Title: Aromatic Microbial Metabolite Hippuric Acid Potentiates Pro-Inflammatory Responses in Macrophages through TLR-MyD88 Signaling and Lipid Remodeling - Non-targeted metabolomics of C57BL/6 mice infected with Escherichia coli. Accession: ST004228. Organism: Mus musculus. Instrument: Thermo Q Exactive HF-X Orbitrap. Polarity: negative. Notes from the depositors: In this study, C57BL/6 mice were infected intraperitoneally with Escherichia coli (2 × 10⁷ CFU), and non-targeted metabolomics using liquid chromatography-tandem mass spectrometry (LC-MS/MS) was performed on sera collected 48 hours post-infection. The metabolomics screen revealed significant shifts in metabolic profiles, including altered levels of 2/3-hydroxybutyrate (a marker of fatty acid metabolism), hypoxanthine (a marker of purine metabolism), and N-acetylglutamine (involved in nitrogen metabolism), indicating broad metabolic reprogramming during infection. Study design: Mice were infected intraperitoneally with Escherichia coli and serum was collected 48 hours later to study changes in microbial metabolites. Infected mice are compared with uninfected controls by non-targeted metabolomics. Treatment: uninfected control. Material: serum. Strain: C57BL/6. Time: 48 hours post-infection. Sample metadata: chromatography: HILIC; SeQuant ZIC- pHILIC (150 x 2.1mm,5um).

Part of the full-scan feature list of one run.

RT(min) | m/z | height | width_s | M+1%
1.96 | 97.0658 | 4.3e5 | 3 | -
1.96 | 109.0294 | 4.2e5 | 22 | -
1.96 | 285.1711 | 3.9e5 | 4 | -
1.96 | 466.2943 | 3.9e5 | 8 | -
1.96 | 844.5732 | 3.9e5 | 11 | -
1.96 | 216.1243 | 3.6e5 | 7 | -
1.96 | 172.1426 | 3.2e5 | 8 | -
1.96 | 473.2314 | 3.0e5 | 6 | -
1.96 | 449.3281 | 2.4e5 | 4 | -
1.98 | 156.0667 | 4.5e6 | 4 | -
1.98 | 85.0295 | 3.5e6 | 4 | -
1.98 | 101.0608 | 3.4e6 | 6 | -
1.98 | 251.1292 | 2.9e6 | 4 | -
1.98 | 140.0817 | 2.4e6 | 6 | -
1.98 | 127.0764 | 2.0e6 | 4 | -
1.98 | 255.1606 | 1.6e6 | 4 | -
1.98 | 73.0295 | 1.5e6 | 9 | -
1.98 | 201.1133 | 1.2e6 | 6 | -
1.98 | 179.0116 | 1.2e6 | 6 | -
1.98 | 173.0456 | 1.1e6 | 3 | -
1.98 | 74.0248 | 8.2e5 | 4 | -
1.98 | 143.0713 | 5.7e5 | 7 | -
1.98 | 201.0770 | 4.9e5 | 18 | -
1.98 | 846.5886 | 4.1e5 | 9 | -
1.98 | 188.0718 | 3.6e5 | 4 | -
1.98 | 157.0507 | 3.4e5 | 10 | -
1.98 | 231.0876 | 3.3e5 | 10 | -
2.00 | 187.0072 | 3.6e6 | 4 | -
2.00 | 169.0983 | 2.1e6 | 4 | -
2.00 | 188.0930 | 1.6e6 | 6 | -
2.02 | 96.9697 | 9.2e5 | 38 | -
2.02 | 102.0560 | 6.5e5 | 21 | -
2.02 | 123.9020 | 3.2e5 | 12 | -
2.04 | 174.9567 | 6.3e5 | 7 | -
2.04 | 244.1192 | 3.7e5 | 9 | -
2.04 | 147.0299 | 2.9e5 | 7 | -
2.04 | 140.0717 | 2.5e5 | 8 | -
2.04 | 189.0770 | 2.4e5 | 8 | -
2.05 | 170.9970 | 4.7e5 | 12 | -
2.07 | 75.0029 | 4.6e5 | 4 | -
2.07 | 154.0371 | 3.8e5 | 38 | -
2.09 | 168.0502 | 3.7e5 | 17 | -
2.09 | 103.9989 | 3.3e5 | 41 | -
2.11 | 172.9871 | 2.7e5 | 38 | -
2.13 | 152.0354 | 4.1e5 | 25 | -
2.15 | 93.0346 | 4.7e6 | 4 | -
2.20 | 255.2408 | 2.7e5 | 10 | -
2.26 | 188.9864 | 4.6e6 | 19 | -
2.26 | 219.1756 | 4.2e6 | 66 | -
2.26 | 152.9958 | 7.6e5 | 6 | -
2.26 | 255.2405 | 3.6e5 | 19 | -
2.28 | 596.3581 | 2.8e5 | 23 | -
2.31 | 84.0091 | 2.0e6 | 93 | -
2.31 | 281.2405 | 5.8e5 | 17 | -
2.31 | 279.2238 | 4.2e5 | 12 | -
2.33 | 75.0141 | 1.3e6 | 11 | -
2.33 | 594.3423 | 4.7e5 | 37 | -
2.33 | 75.1982 | 4.0e5 | 28 | -
2.33 | 281.2575 | 3.9e5 | 21 | -
2.33 | 598.3737 | 3.4e5 | 10 | -
2.33 | 313.2389 | 3.2e5 | 8 | -
2.35 | 281.2409 | 8.0e5 | 19 | -
2.37 | 135.0815 | 2.9e5 | 23 | -
2.39 | 91.0221 | 3.3e6 | 7 | -
2.39 | 265.2175 | 3.8e5 | 32 | -
2.39 | 204.9814 | 2.7e5 | 20 | -
2.41 | 269.2488 | 1.0e6 | 44 | -
2.41 | 268.2366 | 3.4e5 | 9 | -
2.41 | 279.2420 | 2.7e5 | 20 | -
2.43 | 152.9958 | 9.9e5 | 11 | -
2.43 | 165.0557 | 6.5e5 | 31 | -
2.43 | 74.9967 | 5.2e5 | 7 | -
2.43 | 217.0178 | 4.7e5 | 22 | -
2.43 | 306.2524 | 3.6e5 | 27 | -
2.43 | 244.9084 | 2.9e5 | 16 | -
2.43 | 238.1940 | 2.4e5 | 9 | -
2.43 | 207.0858 | 2.4e5 | 23 | -
2.43 | 574.3163 | 2.4e5 | 6 | -
2.45 | 108.9962 | 5.8e5 | 34 | -
2.46 | 117.0557 | 5.0e6 | 8 | -
2.46 | 91.0221 | 3.1e6 | 8 | -
2.46 | 75.0034 | 1.2e6 | 10 | -
2.48 | 149.0009 | 3.4e6 | 43 | -
2.48 | 251.2020 | 6.4e5 | 31 | -
2.48 | 75.0215 | 3.2e5 | 11 | -
2.48 | 183.1391 | 3.1e5 | 27 | -
2.48 | 330.2524 | 3.1e5 | 23 | -
2.48 | 568.3628 | 2.5e5 | 16 | -
2.48 | 557.4579 | 2.4e5 | 26 | -
2.50 | 75.0141 | 1.3e6 | 7 | -
2.50 | 74.9997 | 4.7e5 | 27 | -
2.50 | 250.1942 | 2.9e5 | 16 | -
2.52 | 241.2176 | 1.7e6 | 37 | -
2.52 | 304.2366 | 1.0e6 | 32 | -
2.52 | 281.2579 | 6.0e5 | 13 | -
2.52 | 255.2411 | 5.8e5 | 15 | -
2.52 | 169.1235 | 5.0e5 | 17 | -
2.52 | 279.2424 | 4.0e5 | 17 | -
2.52 | 279.7350 | 3.6e5 | 6 | -
2.52 | 297.0475 | 2.7e5 | 8 | -
2.52 | 288.2386 | 2.6e5 | 15 | -
2.54 | 307.2646 | 7.8e5 | 34 | 28
2.54 | 297.2436 | 7.5e5 | 34 | -
2.54 | 188.0024 | 7.5e5 | 13 | -
2.54 | 279.2246 | 5.4e5 | 21 | -
2.54 | 347.2106 | 4.3e5 | 9 | -
2.54 | 331.2647 | 4.3e5 | 17 | -
2.54 | 129.0193 | 4.0e5 | 12 | -
2.54 | 344.2316 | 3.4e5 | 13 | -
2.54 | 408.2243 | 3.1e5 | 27 | -
2.54 | 238.1088 | 2.8e5 | 32 | -
2.56 | 91.0221 | 3.1e6 | 6 | -
2.56 | 278.2255 | 4.9e5 | 18 | -
2.56 | 479.2983 | 2.4e5 | 15 | -
2.58 | 281.2412 | 1.3e6 | 23 | -
2.58 | 329.2489 | 1.3e6 | 34 | -
2.58 | 267.2332 | 1.2e6 | 31 | -
2.58 | 299.2594 | 4.6e5 | 29 | -
2.58 | 555.3141 | 4.3e5 | 22 | -
2.58 | 349.2388 | 4.0e5 | 22 | -
2.58 | 239.2019 | 3.2e5 | 25 | -
2.58 | 608.3588 | 2.4e5 | 20 | -
2.58 | 867.5607 | 2.4e5 | 15 | -
2.59 | 163.1129 | 1.3e6 | 68 | -
2.59 | 291.1968 | 5.5e5 | 31 | -
2.59 | 542.3118 | 3.1e5 | 16 | -
2.59 | 310.2835 | 3.0e5 | 31 | -
2.59 | 195.1392 | 3.0e5 | 23 | -
2.59 | 339.2001 | 2.8e5 | 26 | -
2.59 | 279.1240 | 2.5e5 | 34 | -
2.61 | 483.2524 | 1.3e6 | 56 | -
2.61 | 206.0824 | 1.2e6 | 35 | -
2.61 | 361.2026 | 3.6e5 | 23 | -
2.61 | 149.0608 | 3.5e5 | 25 | -
2.61 | 169.0871 | 3.3e5 | 27 | -
2.61 | 329.2401 | 2.8e5 | 27 | -
2.63 | 91.0221 | 3.9e6 | 50 | -
2.63 | 225.1862 | 2.2e6 | 35 | -
2.63 | 158.0823 | 1.8e6 | 26 | -
2.63 | 152.9958 | 1.2e6 | 12 | -
2.63 | 135.9710 | 5.5e5 | 36 | -
2.63 | 130.0590 | 5.2e5 | 30 | -
2.63 | 571.3458 | 3.6e5 | 30 | -
2.63 | 309.2075 | 3.2e5 | 15 | -
2.63 | 151.0166 | 2.8e5 | 23 | -
2.65 | 190.0545 | 2.1e6 | 12 | -
2.65 | 507.2523 | 6.8e5 | 41 | -
2.65 | 135.0452 | 6.8e5 | 29 | -
2.65 | 142.1000 | 5.2e5 | 17 | -
2.65 | 543.3295 | 4.6e5 | 25 | -
2.65 | 302.2210 | 4.4e5 | 27 | -
2.65 | 544.3421 | 3.7e5 | 26 | -
2.65 | 493.3139 | 3.6e5 | 36 | -
2.65 | 116.9286 | 2.9e5 | 34 | -
2.65 | 187.1341 | 2.9e5 | 38 | -
2.65 | 559.4741 | 2.5e5 | 7 | -
2.65 | 542.3470 | 2.4e5 | 19 | -
2.67 | 115.0400 | 3.4e6 | 31 | -
2.67 | 461.2687 | 2.3e6 | 51 | -
2.67 | 101.0244 | 1.3e6 | 15 | -
2.67 | 480.3101 | 1.1e6 | 32 | -
2.67 | 619.2901 | 1.0e6 | 25 | -
2.67 | 141.0921 | 7.2e5 | 38 | -
2.67 | 523.3607 | 6.3e5 | 54 | -
2.67 | 550.3162 | 5.9e5 | 12 | -
2.67 | 159.1027 | 3.9e5 | 17 | -
2.67 | 540.3103 | 3.5e5 | 23 | -
2.67 | 237.1863 | 3.4e5 | 23 | -
2.67 | 68.9957 | 3.2e5 | 22 | -
2.67 | 224.1785 | 3.0e5 | 16 | -
2.67 | 333.2074 | 2.8e5 | 9 | -
2.67 | 98.9669 | 2.6e5 | 16 | -
2.67 | 140.0843 | 2.5e5 | 10 | -
2.67 | 169.0177 | 2.4e5 | 10 | -
2.69 | 500.2792 | 2.7e6 | 45 | 29
2.69 | 172.0980 | 2.5e6 | 38 | 9
2.69 | 605.3305 | 2.3e6 | 57 | -
2.69 | 228.2052 | 1.8e6 | 36 | -
2.69 | 156.0667 | 1.7e6 | 11 | -
2.69 | 570.3424 | 1.3e6 | 39 | -
2.69 | 478.2944 | 1.1e6 | 35 | -
2.69 | 602.3113 | 9.7e5 | 29 | 38
2.69 | 482.2398 | 6.6e5 | 19 | -
2.69 | 223.0286 | 5.5e5 | 37 | -
2.69 | 130.9442 | 5.5e5 | 10 | -
2.69 | 285.2074 | 5.1e5 | 23 | -
2.69 | 213.1861 | 4.9e5 | 30 | -
2.69 | 99.0452 | 4.9e5 | 26 | -
2.69 | 567.3297 | 4.5e5 | 15 | -
2.69 | 508.2597 | 4.4e5 | 22 | -
2.69 | 578.3111 | 4.3e5 | 25 | -
2.69 | 281.1761 | 4.2e5 | 17 | -
2.69 | 528.2952 | 3.9e5 | 16 | -
2.69 | 213.1498 | 3.7e5 | 28 | -
2.69 | 143.0714 | 3.5e5 | 43 | -
2.69 | 381.2050 | 3.1e5 | 13 | -
2.69 | 141.0113 | 2.7e5 | 19 | -
2.69 | 145.0832 | 2.7e5 | 44 | -
2.71 | 518.3260 | 4.5e6 | 56 | 30
2.71 | 391.2859 | 3.9e6 | 39 | 32
